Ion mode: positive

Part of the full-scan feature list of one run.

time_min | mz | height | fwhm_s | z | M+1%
14.22 | 707.394 | 2.5e1 | 3 | - | -
14.22 | 145.957 | 2.4e1 | 4 | - | -
14.22 | 273.087 | 2.7e1 | 5 | - | -
14.22 | 707.410 | 2.6e1 | 7 | - | -
14.23 | 869.315 | 1.8e1 | 8 | - | -
14.24 | 271.084 | 6.0e1 | 8 | - | -
14.24 | 693.445 | 5.5e1 | 10 | - | -
14.24 | 140.995 | 3.9e1 | 6 | - | -
14.24 | 273.079 | 2.7e1 | 6 | - | -
14.24 | 765.389 | 2.2e1 | 6 | - | -
14.25 | 813.387 | 6.9e1 | 6 | 1 | 51
14.25 | 739.915 | 6.1e1 | 7 | 2 | 97
14.25 | 741.408 | 3.7e1 | 5 | - | -
14.26 | 271.190 | 6.6e1 | 9 | - | -
14.26 | 756.526 | 4.1e1 | 3 | - | -
14.26 | 182.964 | 3.3e1 | 7 | - | -
14.26 | 353.264 | 2.6e1 | 9 | - | -
14.26 | 769.383 | 2.5e1 | 8 | - | -
14.26 | 457.228 | 2.1e1 | 3 | - | -
14.26 | 807.379 | 1.9e1 | 4 | - | -
14.27 | 767.390 | 5.4e1 | 4 | - | -
14.27 | 574.400 | 3.7e1 | 3 | - | -
14.27 | 561.332 | 2.4e1 | 6 | - | -
14.27 | 831.281 | 1.9e1 | 7 | - | -
14.27 | 598.393 | 3.7e1 | 5 | - | -
14.27 | 764.367 | 2.1e1 | 3 | - | -
14.28 | 337.269 | 6.5e1 | 5 | - | -
14.28 | 186.979 | 3.2e1 | 3 | - | -
14.28 | 632.405 | 2.3e1 | 6 | - | -
14.29 | 245.223 | 2.9e1 | 5 | - | -
14.29 | 565.397 | 2.4e1 | 5 | - | -
14.29 | 223.987 | 2.0e1 | 4 | - | -
14.29 | 418.239 | 1.7e1 | 4 | - | -
14.30 | 583.405 | 7.9e1 | 4 | - | -
14.30 | 263.237 | 7.4e1 | 9 | - | -
14.30 | 673.416 | 6.3e1 | 7 | - | -
14.30 | 317.207 | 5.0e1 | 7 | - | -
14.30 | 433.238 | 4.4e1 | 7 | - | -
14.30 | 141.986 | 3.8e1 | 4 | - | -
14.30 | 145.954 | 2.8e1 | 6 | - | -
